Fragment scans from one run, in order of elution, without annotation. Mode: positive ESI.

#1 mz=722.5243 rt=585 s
115.071 [0.299]
117.086 [0.717]
157.120 [0.294]
175.130 [1.000]
186.123 [0.277]
233.172 [0.792]
273.182 [0.214]
291.213 [0.275]
302.209 [0.204]
337.102 [0.208]
389.250 [0.249]
447.293 [0.364]
448.289 [0.178]
505.333 [0.403]
525.850 [0.178]
563.382 [0.358]
621.413 [0.358]
679.456 [0.299]

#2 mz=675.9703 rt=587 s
175.131 [0.053]
337.103 [0.459]
365.134 [1.000]
366.137 [0.127]

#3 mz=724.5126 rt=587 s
115.071 [0.255]
117.086 [0.513]
157.119 [0.444]
175.129 [1.000]
186.121 [0.320]
215.140 [0.215]
233.173 [0.876]
244.162 [0.221]
337.105 [0.375]
389.252 [0.369]
438.284 [0.244]
447.291 [0.403]
505.331 [0.326]
525.850 [0.207]
563.377 [0.279]
621.418 [0.410]
622.421 [0.230]
679.468 [0.459]

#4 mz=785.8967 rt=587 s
99.071 [0.130]
108.090 [0.147]
115.072 [0.313]
117.087 [0.484]
157.119 [0.252]
175.131 [0.350]
215.159 [0.167]
233.173 [1.000]
251.187 [0.153]
292.216 [0.259]
349.253 [0.160]
445.233 [0.142]
505.336 [0.193]
583.903 [0.148]
622.408 [0.147]
753.485 [0.171]
781.530 [0.127]
783.531 [0.223]

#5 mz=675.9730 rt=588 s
337.102 [0.490]
338.108 [0.060]
365.135 [1.000]
366.135 [0.113]

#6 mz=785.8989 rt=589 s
99.076 [0.410]
115.071 [0.277]
117.086 [0.921]
157.118 [0.497]
159.134 [0.191]
175.128 [0.673]
176.136 [0.234]
194.119 [0.281]
223.137 [0.186]
233.172 [1.000]
244.160 [0.170]
445.232 [0.284]
447.309 [0.233]
463.280 [0.256]
465.341 [0.194]
521.325 [0.221]
563.372 [0.278]
679.463 [0.201]

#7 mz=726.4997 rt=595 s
115.072 [0.375]
117.087 [0.726]
175.130 [0.656]
215.139 [0.421]
233.172 [0.970]
337.100 [1.000]
349.261 [0.312]
409.260 [0.376]
438.288 [0.553]
438.786 [0.290]
447.291 [0.718]
467.315 [0.436]
467.802 [0.295]
505.329 [0.514]
525.851 [0.345]
563.370 [0.367]
680.467 [0.495]
726.497 [0.481]

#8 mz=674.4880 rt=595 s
115.069 [0.044]
117.087 [0.105]
133.080 [0.069]
175.130 [0.116]
186.122 [0.078]
226.950 [0.081]
233.173 [0.192]
262.199 [0.042]
291.216 [0.049]
337.103 [0.456]
339.227 [0.055]
355.987 [0.059]
357.127 [0.050]
365.136 [1.000]
448.284 [0.045]
497.827 [0.043]
582.377 [0.042]
621.436 [0.059]

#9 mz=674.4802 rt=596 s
115.072 [0.152]
133.082 [0.078]
158.086 [0.074]
166.089 [0.070]
175.132 [0.207]
233.169 [0.161]
266.181 [0.078]
291.215 [0.100]
292.220 [0.109]
293.184 [0.066]
337.101 [0.393]
365.131 [1.000]
429.284 [0.118]
495.280 [0.066]
578.395 [0.109]
604.447 [0.072]
654.495 [0.067]
671.529 [0.072]

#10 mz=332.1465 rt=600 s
105.030 [0.785]
149.056 [1.000]
150.057 [0.126]

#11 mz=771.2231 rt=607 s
115.073 [0.226]
117.086 [1.000]
157.118 [0.716]
159.135 [0.239]
175.129 [0.901]
176.132 [0.254]
215.151 [0.388]
226.948 [0.280]
233.174 [0.992]
291.217 [0.437]
301.197 [0.216]
313.202 [0.236]
337.107 [0.256]
389.246 [0.207]
563.380 [0.209]
651.422 [0.260]
767.524 [0.233]
768.512 [0.207]

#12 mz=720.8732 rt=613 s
115.074 [0.514]
117.088 [0.713]
157.117 [0.612]
175.131 [1.000]
186.121 [0.336]
197.111 [0.220]
215.142 [0.376]
233.174 [0.803]
291.217 [0.338]
389.257 [0.222]
447.292 [0.413]
505.335 [0.224]
563.374 [0.458]
564.379 [0.340]
619.402 [0.241]
621.420 [0.451]
622.424 [0.330]
679.464 [0.365]

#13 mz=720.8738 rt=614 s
99.077 [0.153]
115.073 [0.208]
117.087 [0.512]
157.121 [0.309]
159.135 [0.156]
175.129 [1.000]
233.173 [0.496]
244.163 [0.141]
291.216 [0.468]
331.212 [0.151]
337.100 [0.272]
389.251 [0.189]
447.290 [0.351]
467.311 [0.164]
505.329 [0.191]
563.382 [0.223]
621.420 [0.167]
679.461 [0.239]

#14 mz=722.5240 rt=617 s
115.071 [0.456]
117.087 [1.000]
157.118 [0.542]
159.137 [0.203]
175.131 [0.794]
215.142 [0.203]
233.172 [0.789]
273.183 [0.360]
291.216 [0.471]
313.196 [0.199]
389.247 [0.189]
438.286 [0.340]
447.286 [0.276]
505.330 [0.348]
563.375 [0.228]
564.372 [0.223]
621.416 [0.237]
679.463 [0.474]

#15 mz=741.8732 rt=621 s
115.071 [0.481]
117.087 [0.612]
157.118 [0.192]
175.130 [1.000]
186.122 [0.447]
226.946 [0.201]
233.172 [0.833]
291.214 [0.256]
331.219 [0.245]
337.108 [0.265]
398.273 [0.198]
425.307 [0.205]
445.277 [0.198]
447.292 [0.344]
467.314 [0.335]
505.335 [0.248]
679.451 [0.210]
737.499 [0.280]

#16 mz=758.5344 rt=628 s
115.070 [0.178]
117.088 [0.586]
157.119 [0.249]
175.129 [1.000]
233.173 [0.449]
244.162 [0.150]
291.213 [0.153]
349.263 [0.253]
389.257 [0.183]
433.281 [0.150]
445.234 [0.271]
447.289 [0.211]
491.319 [0.170]
505.339 [0.158]
506.338 [0.150]
665.438 [0.237]
679.461 [0.155]
723.483 [0.195]

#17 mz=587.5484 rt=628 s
99.074 [0.076]
158.963 [0.055]
167.000 [0.057]
184.888 [0.057]
194.123 [0.046]
215.144 [0.046]
216.922 [0.100]
243.282 [0.051]
253.919 [0.055]
270.114 [0.059]
277.172 [0.051]
337.105 [0.074]
365.128 [0.093]
375.204 [0.061]
430.948 [0.046]
480.807 [0.048]
526.335 [0.055]
587.547 [1.000]

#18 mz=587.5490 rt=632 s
85.099 [0.075]
89.054 [0.062]
106.960 [0.074]
158.960 [0.061]
172.032 [0.074]
216.918 [0.063]
225.064 [0.067]
250.908 [0.069]
257.062 [0.081]
275.050 [0.078]
320.859 [0.058]
331.176 [0.061]
337.181 [0.075]
373.241 [0.070]
381.253 [0.064]
390.066 [0.064]
477.301 [0.060]
587.547 [1.000]

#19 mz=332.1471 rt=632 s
77.060 [0.045]
91.048 [0.049]
105.029 [0.888]
105.054 [0.054]
106.032 [0.066]
149.056 [1.000]
150.058 [0.293]
151.064 [0.042]

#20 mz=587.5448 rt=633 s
115.072 [0.071]
158.958 [0.094]
214.930 [0.092]
216.922 [0.083]
226.948 [0.080]
244.095 [0.073]
281.247 [0.061]
288.937 [0.074]
289.132 [0.076]
291.223 [0.070]
299.120 [0.073]
312.830 [0.085]
316.993 [0.074]
331.161 [0.064]
337.100 [0.236]
385.758 [0.064]
425.274 [0.083]
587.544 [1.000]

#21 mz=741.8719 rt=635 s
99.075 [0.200]
115.071 [0.429]
117.087 [1.000]
157.118 [0.496]
175.129 [0.898]
186.120 [0.268]
215.141 [0.298]
233.171 [0.913]
244.163 [0.250]
389.251 [0.200]
447.294 [0.396]
467.306 [0.215]
505.335 [0.349]
563.373 [0.291]
621.420 [0.364]
679.448 [0.373]
680.464 [0.205]
737.495 [0.388]

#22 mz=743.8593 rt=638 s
115.070 [0.292]
117.087 [1.000]
137.104 [0.284]
157.118 [0.641]
175.131 [0.823]
186.122 [0.566]
233.174 [0.798]
291.216 [0.360]
389.249 [0.439]
438.285 [0.487]
447.293 [0.551]
467.307 [0.300]
505.328 [0.648]
506.337 [0.317]
563.378 [0.591]
621.421 [0.640]
679.459 [0.637]
737.500 [0.692]

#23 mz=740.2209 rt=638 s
115.072 [0.305]
117.087 [0.620]
157.119 [0.388]
175.130 [1.000]
233.174 [0.739]
291.214 [0.297]
302.202 [0.229]
349.256 [0.213]
389.248 [0.396]
407.301 [0.223]
447.292 [0.304]
496.332 [0.253]
505.335 [0.361]
563.377 [0.357]
621.411 [0.244]
679.469 [0.261]
680.456 [0.191]
737.509 [0.251]

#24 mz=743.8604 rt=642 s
115.071 [0.361]
117.087 [0.896]
157.101 [0.272]
157.120 [0.576]
175.130 [1.000]
186.120 [0.277]
233.173 [0.844]
273.184 [0.721]
291.215 [0.466]
389.247 [0.446]
409.266 [0.250]
447.290 [0.452]
467.303 [0.336]
505.333 [0.740]
563.377 [0.409]
621.419 [0.585]
679.462 [0.686]
737.504 [0.547]

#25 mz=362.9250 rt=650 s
105.029 [1.000]
106.038 [0.041]
158.963 [0.071]
163.069 [0.065]
164.073 [0.165]
226.954 [0.045]
255.114 [0.054]
347.169 [0.057]

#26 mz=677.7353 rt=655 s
337.103 [0.469]
338.107 [0.089]
365.134 [1.000]
366.139 [0.186]

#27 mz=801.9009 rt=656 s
99.076 [0.251]
117.089 [0.633]
157.121 [0.479]
175.129 [1.000]
206.136 [0.221]
215.165 [0.217]
233.174 [0.800]
291.217 [0.320]
302.209 [0.200]
313.198 [0.170]
331.226 [0.168]
362.924 [0.203]
389.254 [0.179]
447.293 [0.208]
505.328 [0.191]
563.383 [0.185]
621.408 [0.188]
737.503 [0.408]

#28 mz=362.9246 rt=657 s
90.971 [0.096]
105.030 [1.000]
105.088 [0.071]
106.029 [0.104]
158.956 [0.065]
163.050 [0.044]
163.075 [0.336]
164.074 [0.138]
186.217 [0.052]
230.089 [0.054]
280.150 [0.080]
319.160 [0.064]
343.165 [0.047]

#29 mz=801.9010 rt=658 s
115.070 [0.311]
117.088 [0.529]
157.117 [0.596]
175.129 [0.983]
215.142 [0.272]
233.173 [1.000]
273.181 [0.242]
291.210 [0.265]
302.204 [0.250]
313.191 [0.227]
331.211 [0.242]
447.299 [0.331]
505.340 [0.286]
563.371 [0.232]
621.418 [0.305]
679.463 [0.258]
737.503 [0.306]
795.543 [0.237]

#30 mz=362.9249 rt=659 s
90.972 [0.131]
105.029 [1.000]
106.034 [0.160]
158.963 [0.169]
163.073 [0.219]
164.073 [0.156]
223.091 [0.119]
240.127 [0.071]
252.114 [0.092]
295.182 [0.052]
332.262 [0.074]
347.184 [0.071]
360.197 [0.062]

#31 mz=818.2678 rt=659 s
115.071 [0.271]
117.087 [0.615]
157.118 [0.626]
175.130 [1.000]
215.161 [0.188]
233.171 [0.618]
273.182 [0.215]
279.229 [0.137]
291.219 [0.280]
302.206 [0.186]
331.209 [0.265]
349.255 [0.274]
364.736 [0.147]
407.301 [0.248]
409.240 [0.134]
547.356 [0.166]
563.367 [0.222]
681.431 [0.171]

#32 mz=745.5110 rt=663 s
117.085 [0.483]
157.117 [0.473]
175.130 [0.833]
186.119 [0.534]
215.141 [0.661]
233.173 [1.000]
389.248 [0.535]
438.286 [0.806]
447.286 [0.570]
467.306 [0.680]
496.329 [0.487]
505.333 [0.750]
525.353 [0.589]
563.375 [0.552]
621.419 [0.536]
679.453 [0.637]
737.500 [0.645]
745.512 [0.829]

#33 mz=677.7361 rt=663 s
337.103 [0.406]
338.107 [0.077]
365.134 [1.000]
366.138 [0.196]

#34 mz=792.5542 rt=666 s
117.084 [0.447]
118.097 [0.247]
157.118 [0.566]
159.136 [0.246]
175.129 [1.000]
233.173 [0.559]
235.159 [0.285]
291.215 [0.179]
389.245 [0.196]
420.877 [0.161]
424.262 [0.254]
447.283 [0.208]
467.300 [0.181]
488.875 [0.162]
563.376 [0.220]
621.407 [0.237]
709.473 [0.157]
737.512 [0.235]

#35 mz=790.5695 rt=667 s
99.074 [0.262]
115.072 [0.702]
117.087 [0.646]
157.120 [0.788]
159.136 [0.215]
175.128 [0.804]
186.121 [0.234]
195.146 [0.235]
226.949 [0.269]
233.171 [1.000]
234.174 [0.275]
273.179 [0.194]
349.256 [0.269]
419.251 [0.197]
445.230 [0.229]
511.326 [0.353]
563.372 [0.194]
611.436 [0.207]

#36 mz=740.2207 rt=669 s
117.086 [0.524]
157.119 [0.519]
175.129 [1.000]
233.172 [0.896]
273.187 [0.300]
291.209 [0.373]
389.253 [0.430]
409.266 [0.320]
447.291 [0.703]
448.297 [0.318]
496.333 [0.331]
505.333 [0.727]
506.333 [0.250]
525.350 [0.252]
563.378 [0.411]
621.418 [0.357]
679.457 [0.418]
737.499 [0.620]

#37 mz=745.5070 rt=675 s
99.075 [0.458]
115.070 [0.340]
117.087 [0.645]
157.118 [0.519]
175.131 [0.668]
186.119 [0.357]
226.947 [0.403]
233.173 [0.528]
244.162 [0.458]
389.254 [0.325]
409.267 [0.400]
438.283 [0.396]
447.289 [0.618]
467.308 [0.732]
496.330 [0.382]
679.458 [0.394]
737.490 [0.475]
745.509 [1.000]

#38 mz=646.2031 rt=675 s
118.093 [0.058]
147.001 [0.069]
196.146 [0.070]
216.916 [0.059]
226.948 [0.104]
233.171 [0.092]
266.181 [0.072]
291.217 [0.096]
333.185 [0.072]
337.101 [1.000]
338.110 [0.073]
377.267 [0.082]
424.276 [0.065]
438.281 [0.085]
452.018 [0.059]
453.372 [0.067]
541.359 [0.063]
612.405 [0.072]

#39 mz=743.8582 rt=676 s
115.071 [0.360]
117.088 [0.564]
157.120 [0.705]
175.130 [0.584]
186.121 [0.652]
233.173 [1.000]
273.186 [0.271]
291.212 [0.324]
389.246 [0.467]
447.289 [0.494]
496.335 [0.397]
505.331 [0.410]
525.343 [0.404]
563.372 [0.315]
612.416 [0.271]
621.417 [0.593]
679.463 [0.706]
737.494 [0.534]

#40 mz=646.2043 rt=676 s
117.089 [0.083]
175.125 [0.089]
213.107 [0.082]
226.998 [0.127]
233.173 [0.226]
255.155 [0.073]
291.223 [0.126]
291.317 [0.083]
323.668 [0.078]
331.948 [0.083]
333.210 [0.075]
337.101 [1.000]
338.108 [0.164]
365.137 [0.148]
424.771 [0.078]
535.322 [0.078]
545.872 [0.075]
577.886 [0.072]

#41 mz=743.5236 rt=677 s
115.071 [0.322]
117.087 [0.444]
157.122 [0.274]
175.127 [1.000]
186.122 [0.409]
226.949 [0.406]
233.169 [0.485]
273.186 [0.438]
291.212 [0.267]
447.291 [0.315]
467.305 [0.303]
496.326 [0.263]
505.331 [0.649]
563.376 [0.368]
564.384 [0.283]
621.419 [0.410]
679.465 [0.282]
737.498 [0.319]

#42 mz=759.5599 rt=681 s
117.087 [0.282]
157.117 [0.362]
175.133 [0.572]
233.169 [0.378]
234.177 [0.166]
267.173 [0.142]
291.209 [0.138]
362.921 [0.230]
407.296 [0.153]
420.875 [0.221]
445.233 [1.000]
446.233 [0.175]
447.289 [0.538]
487.015 [0.130]
524.377 [0.134]
563.390 [0.138]
679.463 [0.176]
737.497 [0.171]

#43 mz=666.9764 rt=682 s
99.079 [0.146]
117.089 [0.271]
175.125 [0.202]
186.119 [0.171]
216.921 [0.348]
226.949 [1.000]
233.167 [0.259]
291.214 [0.153]
337.101 [0.372]
338.104 [0.115]
354.078 [0.136]
362.919 [0.188]
365.134 [0.193]
388.244 [0.139]
517.025 [0.123]
563.352 [0.140]
612.410 [0.131]
628.912 [0.115]

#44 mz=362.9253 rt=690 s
105.003 [0.109]
105.030 [1.000]
106.033 [0.311]
106.080 [0.088]
107.034 [0.058]
124.084 [0.062]
135.042 [0.076]
158.963 [0.084]
163.069 [0.406]
239.087 [0.073]
347.192 [0.051]
361.224 [0.092]

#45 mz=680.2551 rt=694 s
337.103 [0.446]
338.106 [0.108]
365.134 [1.000]
366.139 [0.241]

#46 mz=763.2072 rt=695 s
99.076 [0.355]
117.087 [0.427]
157.121 [0.448]
175.130 [1.000]
226.950 [0.567]
233.175 [0.493]
244.162 [0.516]
291.214 [0.485]
409.261 [0.274]
438.285 [0.307]
445.228 [0.260]
467.307 [0.464]
505.337 [0.434]
583.397 [0.239]
621.408 [0.337]
622.425 [0.253]
679.459 [0.352]
737.505 [0.384]

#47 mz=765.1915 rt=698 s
115.071 [0.421]
117.088 [0.387]
175.137 [0.449]
186.120 [0.377]
215.142 [0.423]
233.170 [0.515]
291.222 [0.393]
389.249 [0.926]
438.286 [0.577]
447.286 [0.458]
467.305 [0.507]
505.330 [0.933]
525.360 [0.401]
563.378 [0.427]
679.462 [1.000]
680.468 [0.403]
737.499 [0.436]
762.868 [0.604]

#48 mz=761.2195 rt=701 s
115.071 [0.459]
117.087 [0.771]
157.120 [0.390]
175.132 [0.913]
186.124 [0.387]
215.144 [0.377]
233.173 [1.000]
273.186 [0.444]
291.216 [0.534]
407.296 [0.292]
409.271 [0.365]
445.234 [0.693]
447.295 [0.419]
467.309 [0.309]
505.347 [0.345]
563.385 [0.445]
621.410 [0.490]
737.501 [0.368]

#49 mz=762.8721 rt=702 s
115.072 [0.433]
117.087 [0.970]
157.117 [0.508]
175.131 [1.000]
186.121 [0.514]
233.174 [0.845]
244.163 [0.591]
291.212 [0.463]
313.195 [0.375]
389.254 [0.513]
445.230 [0.333]
447.292 [0.638]
467.815 [0.387]
505.334 [0.500]
563.376 [0.441]
621.420 [0.546]
679.459 [0.706]
737.502 [0.482]

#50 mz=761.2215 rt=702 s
115.073 [0.362]
117.086 [1.000]
157.118 [0.510]
175.128 [0.543]
186.120 [0.346]
215.160 [0.286]
233.171 [0.622]
291.213 [0.254]
352.900 [0.233]
389.254 [0.444]
445.233 [0.456]
447.294 [0.345]
496.325 [0.312]
505.337 [0.226]
563.378 [0.264]
621.415 [0.258]
622.423 [0.227]
737.497 [0.522]

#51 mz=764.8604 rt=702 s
99.077 [0.488]
115.071 [0.576]
117.089 [0.522]
175.130 [0.529]
244.164 [0.871]
247.828 [0.531]
291.212 [0.491]
389.244 [0.444]
438.282 [0.433]
447.301 [0.810]
448.304 [0.389]
467.805 [0.550]
505.334 [0.534]
563.380 [0.606]
621.419 [0.842]
679.460 [0.638]
737.513 [0.577]
764.865 [1.000]

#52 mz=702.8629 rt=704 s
115.073 [0.171]
158.963 [0.250]
226.949 [0.695]
233.171 [0.181]
254.136 [0.067]
268.958 [0.077]
294.936 [0.071]
365.132 [1.000]
424.939 [0.066]
433.756 [0.066]
453.289 [0.085]
485.982 [0.089]
516.331 [0.064]
577.333 [0.070]
591.382 [0.089]
621.896 [0.074]
629.413 [0.060]
670.954 [0.061]

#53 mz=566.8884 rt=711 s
104.001 [0.108]
158.938 [0.069]
158.959 [0.294]
191.024 [0.050]
220.900 [0.070]
226.948 [1.000]
275.157 [0.058]
283.295 [0.086]
299.299 [0.110]
310.311 [0.065]
311.297 [0.055]
316.186 [0.081]
317.878 [0.068]
337.100 [0.101]
337.176 [0.064]
339.126 [0.057]
350.937 [0.077]
447.032 [0.053]

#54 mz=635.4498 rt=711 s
117.084 [0.114]
157.117 [0.105]
175.133 [0.391]
226.951 [1.000]
294.942 [0.132]
337.096 [0.219]
362.924 [0.295]
365.126 [0.133]
366.137 [0.162]
429.283 [0.111]
430.912 [0.152]
437.339 [0.105]
473.305 [0.106]
507.311 [0.115]
522.345 [0.190]
584.397 [0.124]
623.071 [0.105]
633.935 [0.172]

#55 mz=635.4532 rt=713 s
115.072 [0.107]
175.109 [0.143]
226.950 [1.000]
337.100 [0.152]
353.923 [0.079]
362.921 [0.135]
365.135 [0.312]
370.238 [0.083]
380.251 [0.086]
384.253 [0.101]
391.164 [0.079]
395.764 [0.119]
402.259 [0.081]
430.911 [0.198]
467.811 [0.135]
583.384 [0.085]
612.920 [0.081]
621.420 [0.087]

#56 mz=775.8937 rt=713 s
115.073 [0.324]
117.087 [0.873]
157.119 [0.417]
175.128 [1.000]
215.146 [0.222]
226.950 [0.315]
233.171 [0.418]
273.188 [0.214]
291.210 [0.310]
380.251 [0.197]
389.249 [0.217]
449.307 [0.186]
491.325 [0.242]
549.360 [0.189]
607.394 [0.223]
679.458 [0.257]
723.499 [0.230]
737.502 [0.185]

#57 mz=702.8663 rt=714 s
157.121 [0.162]
159.133 [0.072]
175.132 [0.235]
216.916 [0.081]
226.947 [0.537]
233.171 [0.282]
362.928 [0.395]
365.135 [1.000]
371.245 [0.076]
403.218 [0.072]
430.915 [0.189]
447.284 [0.085]
448.305 [0.090]
469.972 [0.099]
488.806 [0.079]
521.841 [0.104]
563.374 [0.079]
643.419 [0.088]

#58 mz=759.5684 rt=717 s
115.072 [0.281]
117.086 [0.860]
157.118 [0.563]
175.131 [1.000]
186.120 [0.350]
197.113 [0.267]
233.171 [0.634]
273.184 [0.388]
291.213 [0.506]
389.252 [0.501]
445.231 [0.582]
447.293 [0.468]
465.340 [0.279]
505.339 [0.375]
563.378 [0.461]
679.454 [0.480]
680.473 [0.222]
737.510 [0.421]

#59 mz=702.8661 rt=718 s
135.002 [0.065]
158.961 [0.115]
186.117 [0.067]
207.141 [0.063]
226.950 [0.319]
227.954 [0.065]
233.167 [0.065]
305.156 [0.081]
337.104 [0.078]
362.924 [0.127]
363.219 [0.058]
365.134 [1.000]
405.250 [0.075]
439.285 [0.064]
488.666 [0.071]
490.310 [0.075]
525.878 [0.079]
537.313 [0.059]

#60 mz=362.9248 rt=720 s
77.032 [0.053]
90.971 [0.158]
105.029 [1.000]
106.032 [0.077]
132.054 [0.066]
163.069 [0.176]
164.078 [0.053]
225.106 [0.047]
360.193 [0.051]
361.227 [0.045]

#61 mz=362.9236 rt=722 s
90.974 [0.134]
105.029 [1.000]
106.033 [0.104]
135.036 [0.056]
158.961 [0.258]
163.071 [0.377]
221.111 [0.054]
226.945 [0.054]

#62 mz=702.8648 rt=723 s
90.975 [0.112]
117.090 [0.161]
158.960 [0.241]
175.131 [0.173]
226.949 [0.835]
294.930 [0.096]
337.099 [0.108]
349.178 [0.099]
362.924 [0.134]
365.134 [1.000]
365.188 [0.107]
405.922 [0.120]
477.298 [0.118]
482.817 [0.096]
486.350 [0.095]
585.703 [0.097]
586.367 [0.101]
621.423 [0.099]

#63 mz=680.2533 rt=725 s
337.103 [0.485]
338.107 [0.110]
365.135 [1.000]
366.138 [0.252]

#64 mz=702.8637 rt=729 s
117.087 [0.130]
133.081 [0.076]
158.959 [0.132]
163.071 [0.061]
175.129 [0.203]
226.946 [0.403]
230.984 [0.059]
313.204 [0.099]
337.111 [0.079]
365.134 [1.000]
377.216 [0.083]
431.283 [0.064]
505.319 [0.081]
519.327 [0.065]
541.350 [0.098]
592.368 [0.061]
605.384 [0.067]
699.680 [0.067]

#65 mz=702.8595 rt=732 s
117.086 [0.134]
158.959 [0.108]
226.949 [0.468]
233.182 [0.121]
337.110 [0.078]
338.106 [0.153]
346.199 [0.094]
362.921 [0.131]
365.132 [1.000]
409.769 [0.075]
430.908 [0.133]
447.307 [0.087]
504.318 [0.111]
544.361 [0.071]
583.384 [0.090]
665.429 [0.086]
679.456 [0.085]
699.463 [0.068]

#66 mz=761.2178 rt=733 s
117.086 [0.589]
157.118 [0.307]
175.132 [0.427]
186.119 [0.376]
233.171 [1.000]
247.826 [0.300]
273.186 [0.316]
349.254 [0.323]
445.233 [0.357]
446.230 [0.290]
447.287 [0.490]
505.335 [0.663]
525.346 [0.320]
563.370 [0.380]
621.417 [0.440]
679.451 [0.441]
680.461 [0.325]
737.504 [0.367]

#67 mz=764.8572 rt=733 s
99.074 [0.264]
117.087 [0.913]
175.129 [0.797]
215.146 [0.373]
226.953 [0.360]
233.171 [0.498]
273.183 [0.460]
302.201 [0.336]
389.242 [0.487]
409.259 [0.272]
438.282 [0.454]
447.289 [0.339]
496.330 [0.314]
505.332 [0.307]
554.366 [0.269]
563.371 [0.510]
737.504 [0.399]
764.860 [1.000]

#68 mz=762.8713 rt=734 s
87.040 [0.266]
115.071 [0.631]
117.087 [0.734]
157.117 [0.570]
166.123 [0.268]
175.130 [1.000]
233.173 [0.973]
244.164 [0.300]
273.187 [0.340]
291.210 [0.327]
389.252 [0.554]
409.266 [0.384]
447.293 [0.593]
505.329 [0.322]
563.376 [0.455]
621.413 [0.417]
679.458 [0.467]
737.504 [0.622]

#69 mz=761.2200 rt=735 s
117.086 [0.675]
157.121 [0.480]
175.129 [0.957]
186.125 [0.297]
233.172 [1.000]
273.184 [0.598]
302.207 [0.473]
367.259 [0.303]
409.269 [0.507]
438.282 [0.347]
445.228 [0.567]
447.291 [0.379]
467.308 [0.570]
505.338 [0.327]
563.378 [0.500]
621.419 [0.317]
679.464 [0.531]
737.500 [0.329]

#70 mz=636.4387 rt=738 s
155.177 [0.096]
158.951 [0.096]
206.176 [0.104]
226.950 [1.000]
296.981 [0.089]
298.977 [0.094]
321.911 [0.142]
324.198 [0.114]
337.101 [0.270]
362.926 [0.464]
365.133 [0.449]
405.249 [0.090]
429.284 [0.107]
430.910 [0.102]
455.799 [0.089]
525.329 [0.121]
633.367 [0.123]
633.686 [0.103]

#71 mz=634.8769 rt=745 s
158.966 [0.118]
177.146 [0.089]
200.963 [0.081]
226.950 [1.000]
250.245 [0.079]
287.191 [0.120]
294.937 [0.201]
337.103 [0.139]
362.919 [0.169]
365.139 [0.173]
371.266 [0.109]
389.243 [0.111]
430.913 [0.171]
439.785 [0.091]
446.782 [0.081]
468.807 [0.082]
553.860 [0.090]
554.375 [0.106]

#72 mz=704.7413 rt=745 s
157.119 [0.043]
226.948 [0.132]
362.931 [0.082]
365.134 [1.000]
366.139 [0.102]
430.910 [0.081]

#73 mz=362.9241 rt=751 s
90.972 [0.139]
105.030 [1.000]
105.057 [0.054]
105.065 [0.077]
106.033 [0.136]
158.962 [0.060]
159.963 [0.048]
161.097 [0.065]
163.072 [0.397]
218.188 [0.081]
226.950 [0.056]
361.176 [0.058]

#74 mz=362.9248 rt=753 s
90.972 [0.174]
105.029 [1.000]
106.031 [0.128]
106.071 [0.060]
107.034 [0.055]
120.075 [0.054]
124.088 [0.070]
133.109 [0.071]
134.987 [0.041]
158.960 [0.131]
163.071 [0.465]
164.078 [0.064]
165.077 [0.052]
174.988 [0.053]
226.941 [0.101]
243.097 [0.061]
320.147 [0.045]
361.178 [0.057]

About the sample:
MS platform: maXis
Run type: blank
Title: Letrozole Treated Mice Fecal Metabolome
